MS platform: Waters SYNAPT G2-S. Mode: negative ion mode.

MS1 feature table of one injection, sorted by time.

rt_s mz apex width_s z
754 698.771 1.3e2 15 -
758 334.916 5.7e2 76 -
758 668.747 4.3e2 31 -
758 690.822 3.3e2 48 -
758 350.887 2.9e2 71 -
758 806.716 2.4e2 20 -
758 191.055 2.2e2 28 -
758 826.782 2.1e2 60 -
758 280.984 2.0e2 36 -
758 228.902 1.9e2 20 -
758 185.080 1.5e2 21 -
758 257.046 1.4e2 28 -
762 279.161 1.3e3 40 -
762 321.206 1.2e3 36 -
762 474.833 7.0e2 63 -
762 425.250 4.8e2 36 -
762 292.983 4.4e2 64 -
762 838.673 3.3e2 68 -
762 341.000 3.1e2 61 -
762 213.037 2.8e2 53 -
762 277.064 1.7e2 36 -
762 800.702 1.6e2 25 -
766 197.991 5.5e2 25 -
766 338.863 4.4e2 124 -
766 491.350 3.6e2 97 1
766 187.096 3.5e2 25 -
766 377.155 3.4e2 23 -
766 501.842 2.5e2 45 -
766 380.155 2.4e2 28 -
766 410.309 1.6e2 84 -
771 196.023 3.7e2 135 -
771 224.998 3.6e2 155 -
771 726.708 3.4e2 124 -
771 209.078 3.3e2 144 -
771 165.979 3.0e2 28 -
771 453.920 2.7e2 92 -
771 213.034 2.6e2 40 -
771 470.895 2.4e2 28 -
771 188.009 1.7e2 15 -
771 340.200 1.7e2 40 -
771 377.266 1.7e2 28 -
771 181.001 1.6e2 20 -
774 351.216 7.0e2 36 -
774 349.906 4.0e2 53 -
774 796.694 3.3e2 101 -
774 705.806 2.8e2 28 -
774 422.822 2.3e2 43 -
774 401.913 2.0e2 28 -
774 147.066 1.8e2 25 -
774 237.033 1.7e2 48 -
774 596.872 1.7e2 36 -
778 379.151 9.7e2 53 -
778 360.970 3.5e2 32 -
778 808.809 2.8e2 33 -
782 142.996 3.6e2 32 -
782 282.903 2.3e2 44 -
782 308.957 2.2e2 56 -
782 808.720 1.8e2 20 -
782 187.022 1.3e2 44 -
786 180.923 2.8e2 88 -
786 833.705 1.9e2 16 -
786 278.968 1.7e2 20 -
786 365.881 1.6e2 44 -
791 129.976 1.2e3 68 -
791 470.889 5.6e2 33 -
791 759.778 3.5e2 25 -
791 281.922 2.4e2 23 -
794 568.821 2.8e3 40 1
794 720.765 2.2e3 28 -
794 500.835 2.0e3 48 -
794 804.719 1.7e3 21 -
794 432.849 1.1e3 68 -
794 846.709 1.0e3 20 -
794 736.739 9.8e2 24 -
794 820.700 9.6e2 13 -
794 806.722 8.4e2 13 -
794 134.865 6.8e2 40 -
794 710.736 6.6e2 77 -
794 642.751 6.2e2 64 -
794 558.793 6.2e2 92 -
794 516.810 5.9e2 104 -
794 794.693 5.4e2 32 -
794 364.864 5.1e2 40 -
794 628.776 4.6e2 97 -
794 324.888 4.3e2 32 -
794 350.891 4.3e2 32 -
794 721.779 4.2e2 32 -
794 728.707 3.3e2 68 -
794 307.190 2.9e2 73 -
794 237.944 2.8e2 76 -
794 408.846 2.5e2 105 -
799 348.891 2.6e3 84 -
799 804.726 1.7e3 25 -
799 652.780 1.7e3 48 -
799 814.761 1.6e3 12 1
799 554.846 1.4e3 17 -
799 584.793 1.3e3 56 -
799 842.761 1.2e3 17 -
799 773.778 1.2e3 12 -
799 841.765 1.2e3 12 -
799 694.764 1.1e3 28 -
799 778.723 1.1e3 20 -
799 722.766 1.0e3 17 -
799 196.946 1.0e3 53 -
799 542.820 9.4e2 20 -
799 626.778 9.2e2 96 -
799 128.959 7.9e2 88 -
799 402.903 7.8e2 17 -
799 668.754 7.4e2 32 -
799 848.750 6.7e2 12 -
799 250.963 6.7e2 12 -
799 806.772 6.5e2 12 -
799 502.834 5.2e2 36 -
799 822.746 4.8e2 25 -
799 544.817 4.3e2 20 -
799 738.736 4.2e2 40 -
799 802.754 3.7e2 17 -
799 197.962 3.7e2 37 -
799 132.900 3.0e2 37 -
799 776.772 2.4e2 25 -
802 274.882 4.9e2 37 -
802 342.867 3.2e2 28 -
802 294.179 2.2e2 81 -
806 325.181 1.1e3 28 1
806 114.989 7.8e2 17 -
806 476.828 7.2e2 28 -
806 129.936 6.6e2 25 -
811 279.611 2.4e3 16 2
811 194.905 1.8e3 32 -
811 268.866 1.2e3 13 -
811 149.994 1.1e3 28 -
811 324.859 5.2e2 16 -
811 353.195 4.2e2 40 -
814 224.060 1.7e3 21 -
814 164.927 1.7e3 16 -
814 288.616 1.6e3 16 -
814 168.989 1.2e3 21 -
814 184.875 1.2e3 12 -
814 245.065 8.4e2 20 -
814 173.871 8.2e2 20 -
814 238.075 7.4e2 12 -
814 265.825 6.2e2 16 -
819 281.618 1.5e3 16 -
819 246.073 9.5e2 23 -
819 132.868 8.4e2 45 -
819 261.847 6.8e2 28 -
819 326.899 5.7e2 23 -
819 217.862 5.4e2 20 -
819 136.863 4.8e2 21 -
819 258.914 3.4e2 48 -
819 186.878 2.9e2 20 -
819 410.809 1.4e2 40 -
822 307.852 1.7e3 25 -
822 263.864 9.6e2 20 -
822 323.851 8.3e2 43 -
822 240.902 7.6e2 43 -
822 240.909 6.8e2 23 -
822 166.910 5.9e2 48 -
822 225.896 4.8e2 28 -
822 339.825 4.7e2 36 -
822 241.897 4.6e2 43 -
822 311.830 4.6e2 23 -
822 605.747 4.2e2 31 -
822 375.838 3.2e2 36 -
822 686.759 3.0e2 20 -
822 441.784 2.1e2 23 -
822 477.795 2.0e2 23 -
822 328.900 2.0e2 67 -
822 396.885 1.8e2 36 -
827 262.856 1.8e3 31 -
827 207.930 1.7e3 44 -
827 143.935 1.0e3 28 -
827 350.854 8.6e2 36 -
827 294.827 8.3e2 36 -
827 482.804 6.3e2 20 -
827 388.797 4.9e2 40 -
827 550.788 3.5e2 31 -
827 247.893 3.5e2 36 -
827 260.861 3.1e2 28 -
827 592.719 2.9e2 20 -
827 416.840 2.8e2 23 -
827 162.933 2.8e2 33 -
827 241.907 2.7e2 48 -
827 505.793 2.6e2 20 -
827 285.904 2.6e2 20 -
827 576.746 2.4e2 20 -
827 190.873 2.3e2 28 -
827 227.891 2.3e2 28 -
827 560.780 2.2e2 56 -
827 222.844 2.1e2 36 -
827 524.735 1.7e2 20 -
827 147.936 1.7e2 23 -
827 112.052 1.5e2 41 -
830 356.826 2.2e3 36 1
830 149.907 1.2e3 41 -
830 492.797 1.1e3 31 1
830 488.821 1.0e3 36 1
830 291.881 8.6e2 36 -
830 218.867 8.6e2 20 -
830 206.971 7.6e2 36 -
